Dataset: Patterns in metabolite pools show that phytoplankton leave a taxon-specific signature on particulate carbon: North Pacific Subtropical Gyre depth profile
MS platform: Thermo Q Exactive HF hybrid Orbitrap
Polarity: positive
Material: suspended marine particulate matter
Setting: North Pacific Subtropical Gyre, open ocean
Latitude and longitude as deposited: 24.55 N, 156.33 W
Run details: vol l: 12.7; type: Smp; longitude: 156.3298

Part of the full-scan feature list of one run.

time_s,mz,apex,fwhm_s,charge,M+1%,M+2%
12,160.971,5.8e4,12,-,-,-
12,153.055,5.2e4,30,-,-,-
12,128.107,4.7e5,30,-,-,-
12,125.096,4.4e5,17,-,-,-
12,171.138,2.4e5,27,-,-,-
12,171.102,9.8e4,7,-,-,-
12,149.060,7.2e4,27,-,-,-
12,118.050,2.8e5,30,-,-,-
12,104.035,1.5e5,30,-,-,-
12,149.096,4.8e4,15,-,-,-
13,135.102,6.0e4,26,-,-,-
13,177.091,4.5e4,25,-,-,-
13,169.159,4.3e4,25,-,-,-
13,199.169,4.5e5,27,-,-,-
13,98.061,2.7e5,29,-,-,-
13,175.071,8.4e4,29,-,-,-
13,155.991,8.3e4,29,-,-,-
13,183.138,7.1e4,27,-,-,-
13,91.059,6.7e4,28,-,-,-
13,148.080,5.5e4,28,-,-,-
13,251.164,4.8e4,26,-,-,-
13,167.548,4.2e4,2,-,-,-
13,102.055,6.9e5,31,-,-,-
13,164.136,4.5e5,27,-,-,-
13,129.102,3.3e5,29,-,-,-
13,157.122,3.1e5,18,-,-,-
13,145.061,2.9e5,29,-,-,-
13,134.045,2.4e5,29,-,-,-
13,117.103,1.6e5,29,-,-,-
13,188.103,1.3e5,29,-,-,-
13,174.124,1.1e5,29,-,-,-
13,143.070,9.8e4,30,-,-,-
13,123.092,8.7e4,21,-,-,-
13,199.119,8.6e4,29,-,-,-
13,148.060,8.5e4,29,-,-,-
13,213.283,6.2e4,8,-,-,-
13,214.900,6.1e4,8,-,-,-
13,97.102,5.5e4,18,-,-,-
13,159.102,4.4e4,4,-,-,-
14,107.071,4.5e5,27,-,-,-
14,170.027,4.3e5,8,-,-,-
14,145.097,2.2e5,29,-,-,-
14,151.098,1.6e5,12,-,-,-
14,167.107,1.4e5,28,-,-,-
14,249.185,1.2e5,27,-,-,-
14,273.127,1.1e5,19,-,-,-
14,101.079,1.0e5,20,-,-,-
14,248.051,8.3e4,30,-,-,-
14,115.123,7.6e4,30,-,-,-
14,181.122,7.2e4,28,-,-,-
14,165.091,6.1e4,27,-,-,-
14,156.102,5.3e4,11,-,-,-
14,183.175,5.1e4,27,-,-,-
14,231.088,5.0e4,6,-,-,-
14,108.081,4.7e4,9,-,-,-
14,115.039,4.3e4,3,-,-,-
14,274.122,4.3e4,3,-,-,-
14,100.113,3.0e5,29,-,-,-
14,111.117,2.3e5,27,-,-,-
14,157.086,1.3e5,28,-,-,-
14,116.082,3.1e5,29,-,-,-
14,181.108,1.6e5,29,-,-,-
14,102.075,1.5e5,30,-,-,-
14,519.139,1.1e5,24,-,-,-
14,154.134,1.0e5,29,-,-,-
14,217.180,9.6e4,27,-,-,-
14,200.173,6.1e4,26,-,-,-
14,158.129,5.3e4,22,-,-,-
14,186.124,5.2e4,28,-,-,-
14,213.134,4.5e4,6,-,-,-
14,200.103,4.5e4,20,-,-,-
14,111.985,3.9e4,3,-,-,-
15,133.061,3.1e5,29,-,-,-
15,155.994,1.6e5,29,-,-,-
15,184.076,1.6e5,22,-,-,-
15,161.096,1.6e5,28,-,-,-
15,209.154,9.1e4,25,-,-,-
15,177.055,6.4e4,26,-,-,-
15,167.143,6.2e4,26,-,-,-
15,179.064,5.4e4,27,-,-,-
15,206.140,5.3e4,29,-,-,-
15,136.076,5.0e4,14,-,-,-
15,185.115,5.4e5,21,-,-,-
15,185.154,1.8e5,27,-,-,-
15,137.133,6.2e4,27,-,-,-
15,197.154,9.1e4,27,-,-,-
15,203.143,4.4e4,8,-,-,-
16,141.114,9.2e4,29,-,-,-
16,156.077,2.4e5,30,-,-,-
16,134.063,1.0e5,28,-,-,-
16,293.999,8.7e4,29,-,-,-
16,211.119,8.1e4,29,-,-,-
16,146.129,7.0e4,28,-,-,-
16,227.201,6.3e4,24,-,-,-
16,436.342,4.8e4,20,-,-,-
16,237.149,4.5e4,7,-,-,-
16,147.113,4.0e4,2,-,-,-
16,97.077,6.8e5,31,1,6,-
16,196.048,3.8e5,29,-,-,-
16,167.129,3.4e5,29,-,-,-
16,170.092,3.1e5,29,-,-,-
16,155.093,1.5e5,29,-,-,-
16,213.983,1.4e5,29,-,-,-
16,213.185,7.6e4,26,-,-,-
16,181.159,5.3e4,18,-,-,-
16,181.086,4.4e4,23,-,-,-
17,144.113,4.0e5,27,-,-,-
17,208.191,2.5e5,24,-,-,-
17,169.122,1.8e5,27,-,-,-
17,235.169,1.4e5,28,-,-,-
17,174.087,1.1e5,29,-,-,-
17,155.143,6.2e4,27,-,-,-
17,215.980,5.2e4,15,-,-,-
17,211.170,5.0e4,24,-,-,-
17,208.156,4.4e4,5,-,-,-
17,98.048,4.3e4,4,-,-,-
17,201.135,4.2e4,3,-,-,-
17,520.139,4.1e4,6,-,-,-
17,139.098,3.5e5,29,-,-,-
17,194.118,2.1e5,29,-,-,-
17,145.035,1.1e5,29,-,-,-
17,195.102,8.4e4,27,-,-,-
17,185.103,5.7e4,28,-,-,-
17,104.090,5.2e4,28,-,-,-
17,186.118,4.6e4,14,-,-,-
17,165.114,2.2e5,29,-,-,-
17,169.145,1.9e5,29,-,-,-
17,225.991,4.7e4,22,-,-,-
17,175.535,4.4e4,5,-,-,-
18,99.092,4.1e5,30,-,-,-
18,185.140,9.0e4,29,-,-,-
18,180.124,4.3e4,10,-,-,-
18,120.056,4.1e4,4,-,-,-
18,152.995,2.1e5,29,-,-,-
18,171.124,6.2e4,28,-,-,-
18,196.550,6.0e4,22,-,-,-
18,190.119,5.9e4,28,-,-,-
18,130.098,2.7e5,29,-,-,-
18,131.534,6.7e4,29,-,-,-
18,143.101,5.7e4,28,-,-,-
18,159.102,4.0e4,2,-,-,-
19,200.991,4.3e4,2,-,-,-
19,130.008,3.9e4,7,-,-,-
19,110.522,2.8e5,22,-,-,-
19,180.045,7.4e4,23,-,-,-
20,132.077,9.5e4,29,-,-,-
20,204.139,6.2e4,30,-,-,-
20,173.030,4.8e4,21,-,-,-
20,115.087,3.9e5,30,-,-,-
20,128.082,2.5e5,29,-,-,-
20,183.124,1.7e5,29,-,-,-
20,130.134,1.5e5,29,-,-,-
20,152.017,5.6e4,30,-,-,-
20,213.134,4.7e4,12,-,-,-
20,130.533,4.1e4,2,-,-,-
20,184.072,4.5e4,11,-,-,-
20,129.111,4.1e4,3,-,-,-
21,196.017,1.6e5,22,-,-,-
21,108.081,4.1e4,6,-,-,-
21,188.563,1.1e5,20,-,-,-
21,278.027,9.9e4,28,-,-,-
21,241.216,5.3e4,24,-,-,-
22,180.159,2.6e5,24,-,-,-
22,102.067,1.6e5,29,-,-,-
22,171.102,1.1e5,13,-,-,-
22,224.012,9.7e4,22,-,-,-
22,217.107,8.8e4,25,-,-,-
22,185.117,6.8e4,27,-,-,-
22,223.097,6.2e4,26,-,-,-
22,159.157,4.3e4,21,-,-,-
22,101.108,7.8e4,29,-,-,-
22,173.081,4.2e4,9,-,-,-
22,164.067,3.9e4,4,-,-,-
22,117.074,5.0e4,23,-,-,-
22,98.014,4.1e4,4,-,-,-
23,131.118,5.3e4,22,-,-,-
23,179.107,4.7e4,26,-,-,-
24,200.038,2.2e5,1,-,-,-
24,195.123,2.1e5,22,-,-,-
24,112.040,6.8e4,30,-,-,-
24,199.133,6.5e4,26,-,-,-
24,195.138,5.5e4,26,-,-,-
24,172.170,5.4e4,24,-,-,-
24,213.149,5.1e4,20,-,-,-
24,200.147,4.8e4,6,-,-,-
24,201.123,4.8e4,11,-,-,-
24,197.117,4.4e4,22,-,-,-
24,148.019,4.2e4,10,-,-,-
24,269.211,4.1e4,3,-,-,-
24,204.098,4.5e4,28,-,-,-
24,127.039,4.6e5,2,-,-,-
24,141.047,2.0e5,2,-,-,-
24,213.283,6.8e4,6,-,-,-
24,214.900,6.6e4,6,-,-,-
24,141.055,6.0e4,17,-,-,-
24,175.535,4.9e4,13,-,-,-
25,109.023,1.9e5,29,-,-,-
25,177.127,3.9e4,4,-,-,-
25,230.085,5.5e5,6,1,11,-
25,180.990,1.3e5,29,-,-,-
25,115.095,9.1e4,25,-,-,-
25,271.227,5.9e4,19,-,-,-
25,427.378,4.4e4,11,-,-,-
25,113.035,4.4e4,16,-,-,-
25,167.070,3.9e4,9,-,-,-
25,107.050,3.9e4,5,-,-,-
26,104.071,4.4e5,30,-,-,-
26,111.044,2.2e5,3,-,-,-
26,151.096,1.3e5,17,-,-,-
26,169.086,7.2e4,28,-,-,-
26,159.102,6.4e4,13,-,-,-
26,201.135,4.6e4,14,-,-,-
26,118.123,4.4e4,17,-,-,-
26,140.021,4.4e4,19,-,-,-
26,114.067,7.1e5,30,-,-,-
26,173.092,8.8e4,29,-,-,-
26,102.533,5.3e4,12,-,-,-
26,133.097,3.9e5,29,-,-,-
26,216.096,2.2e5,11,-,-,-
26,127.050,2.1e5,30,-,-,-
26,132.066,1.8e5,29,-,-,-
26,198.124,4.5e4,9,-,-,-
27,158.092,3.3e5,29,-,-,-
27,161.056,8.4e4,29,-,-,-
27,177.087,7.0e4,28,-,-,-
27,150.040,4.4e4,8,-,-,-
28,176.103,7.1e4,30,-,-,-
28,120.085,4.9e4,27,-,-,-
28,110.080,4.3e4,6,-,-,-
28,139.982,8.2e4,29,-,-,-
28,208.575,5.8e4,19,-,-,-
28,111.541,5.0e4,6,-,-,-
29,144.066,5.9e4,28,-,-,-
29,98.048,4.3e4,8,-,-,-
29,173.081,4.2e4,9,-,-,-
29,135.077,2.3e5,29,-,-,-
29,146.092,1.3e5,29,-,-,-
29,120.056,4.7e4,13,-,-,-
29,114.967,4.0e4,3,-,-,-
29,92.035,1.0e5,29,-,-,-
29,161.092,8.2e4,29,-,-,-
30,102.533,4.2e4,6,-,-,-
30,120.066,9.0e4,30,-,-,-
30,213.283,6.4e4,7,-,-,-
30,149.056,6.0e4,29,-,-,-
30,214.900,5.9e4,4,-,-,-
30,202.082,5.0e4,28,-,-,-
31,131.045,1.5e5,29,-,-,-
31,138.480,7.2e4,3,-,-,-
31,92.071,5.8e4,28,-,-,-
31,147.113,4.0e4,7,-,-,-
32,136.062,6.7e5,2,-,-,-
32,111.044,3.5e5,1,-,-,-
32,143.040,2.9e5,2,-,-,-
32,141.047,2.1e5,2,-,-,-
32,110.060,1.9e5,1,-,-,-
32,115.039,9.1e4,4,-,-,-
32,167.999,8.9e4,29,-,-,-
32,130.069,7.2e4,28,-,-,-
32,171.102,7.0e4,2,-,-,-
32,176.014,5.4e4,2,-,-,-
32,140.071,5.3e4,5,-,-,-
32,138.055,5.2e4,3,-,-,-
32,171.034,4.5e4,2,-,-,-
32,150.040,4.2e4,4,-,-,-
32,151.092,4.0e4,4,-,-,-
32,143.082,2.4e5,30,-,-,-
32,158.003,1.6e5,2,-,-,-
32,120.024,1.0e5,2,-,-,-
32,148.019,8.1e4,2,-,-,-
32,130.008,7.0e4,3,-,-,-
32,166.991,5.5e4,4,-,-,-
32,213.135,4.3e4,2,-,-,-
33,160.108,1.5e5,29,-,-,-
33,149.092,1.2e5,29,-,-,-
33,159.113,9.5e4,29,-,-,-
33,157.061,4.5e4,14,-,-,-
34,167.549,6.4e4,19,-,-,-
34,99.014,5.5e4,1,-,-,-
35,379.947,6.7e5,1,-,-,-
35,90.056,6.6e5,30,-,-,-
35,180.062,6.2e5,2,-,-,-
35,194.041,5.3e5,1,-,-,-
35,150.028,5.1e5,1,-,-,-
35,182.033,4.2e5,1,-,-,-
35,384.953,5.3e5,1,-,-,-
35,268.992,6.8e5,2,-,-,-
35,280.478,6.6e5,2,-,-,-
35,311.285,6.5e5,2,-,-,-
35,280.993,5.7e5,1,-,-,-
35,256.486,5.0e5,1,-,-,-
35,339.946,4.9e5,2,-,-,-
36,480.897,6.8e5,1,-,-,-
36,335.951,6.3e5,1,-,-,-
36,231.993,6.2e5,3,-,-,-
36,485.373,5.9e5,2,-,-,-
36,489.384,5.8e5,2,-,-,-
36,304.968,5.5e5,3,-,-,-
36,300.642,5.3e5,2,-,-,-
36,300.309,5.3e5,2,-,-,-
36,482.395,4.7e5,1,-,-,-
36,173.023,7.0e5,3,-,-,-
36,111.533,6.8e5,3,-,-,-
36,469.888,6.5e5,2,-,-,-
36,300.473,6.5e5,2,-,-,-
36,207.485,6.4e5,2,-,-,-
36,310.951,6.1e5,2,-,-,-
36,102.971,5.9e5,2,-,-,-
36,359.411,5.8e5,3,-,-,-
36,339.928,5.7e5,2,-,-,-
36,265.967,5.2e5,3,-,-,-
36,286.633,5.0e5,2,-,-,-
36,217.520,4.6e5,3,-,-,-
36,226.475,7.0e5,2,-,-,-
36,95.543,7.0e5,2,-,-,-
36,292.625,6.9e5,1,-,-,-
36,301.308,6.7e5,1,-,-,-
36,483.875,6.4e5,2,-,-,-
36,137.038,6.4e5,3,-,-,-
36,112.987,6.4e5,2,-,-,-
36,166.549,6.1e5,2,-,-,-
36,179.054,6.0e5,2,-,-,-
36,437.904,5.9e5,2,-,-,-
36,485.874,5.9e5,2,-,-,-
36,322.934,5.8e5,3,-,-,-
36,327.278,5.6e5,2,3,95,-
36,184.512,5.5e5,2,-,-,-
36,242.977,5.5e5,3,-,-,-
36,300.441,5.0e5,2,-,-,-
36,285.445,5.0e5,3,-,-,-
36,396.901,4.8e5,2,-,-,-
36,286.967,4.8e5,3,-,-,-
36,483.374,4.7e5,3,-,-,-
36,410.917,4.6e5,3,-,-,-
36,303.076,4.5e5,3,-,-,-
36,359.911,4.4e5,2,-,-,-
36,417.888,7.1e5,1,-,-,-
36,314.946,7.1e5,2,-,-,-
36,338.596,7.1e5,2,-,-,-
36,143.011,7.0e5,2,-,-,-
36,256.007,7.0e5,2,-,-,-
36,253.979,6.8e5,2,-,-,-
36,211.479,6.8e5,2,-,-,-
36,266.485,6.8e5,2,-,-,-
36,291.943,6.6e5,1,-,-,-
36,413.573,6.6e5,2,-,-,-
36,284.004,6.6e5,2,-,-,-
36,319.463,6.5e5,2,-,-,-
36,503.372,6.3e5,1,-,-,-
36,284.428,6.3e5,2,-,-,-
36,356.922,6.3e5,3,-,-,-
36,99.532,6.1e5,3,-,-,-
36,528.354,5.9e5,2,-,-,-
36,244.499,5.8e5,3,-,-,-
36,202.474,5.8e5,3,-,-,-
36,383.933,5.7e5,2,-,-,-
36,368.399,5.6e5,2,-,-,-
36,296.461,5.5e5,2,-,-,-
36,372.425,5.4e5,1,-,-,-
36,357.921,5.3e5,2,-,-,-
36,334.442,5.2e5,2,-,-,-
36,502.872,5.1e5,1,-,-,-
36,293.434,5.0e5,2,-,-,-
36,103.032,5.0e5,2,-,-,-
36,321.936,5.0e5,2,-,-,-
36,123.541,4.6e5,3,-,-,-
36,418.887,4.5e5,2,-,-,-
36,115.059,4.5e5,3,-,-,-
36,172.525,4.4e5,4,-,-,-
36,426.894,4.2e5,2,-,-,-
37,364.911,6.9e5,2,-,-,-
37,300.974,6.8e5,2,-,-,-
37,491.364,6.8e5,2,2,91,-
37,453.381,6.8e5,2,-,-,-
37,251.471,6.4e5,2,-,-,-
37,366.925,5.3e5,2,-,-,-
37,364.437,5.2e5,2,-,-,-
37,307.463,5.1e5,2,-,-,-
37,217.470,5.0e5,2,-,-,-
37,424.897,4.4e5,2,-,-,-
37,437.403,5.5e5,2,-,-,-
37,487.843,5.8e5,2,-,-,-
37,270.985,5.3e5,1,-,-,-
38,251.940,6.9e5,2,-,-,-
38,228.924,2.6e5,2,-,-,-
42,434.691,6.0e5,1,-,-,-
42,488.656,5.6e5,1,-,-,-
42,294.782,5.4e5,1,-,-,-
42,428.700,5.3e5,1,-,-,-
42,215.897,4.9e5,1,-,-,-
42,217.894,4.7e5,1,-,-,-
42,492.650,4.6e5,1,-,-,-
42,290.788,4.5e5,1,-,-,-
42,548.611,4.0e5,1,-,-,-
42,348.747,3.9e5,1,-,-,-
42,546.614,3.6e5,1,-,-,-
42,277.850,3.2e5,1,-,-,-
42,550.609,3.0e5,1,-,-,-
42,408.702,3.0e5,1,-,-,-
43,314.840,6.9e5,1,-,-,-
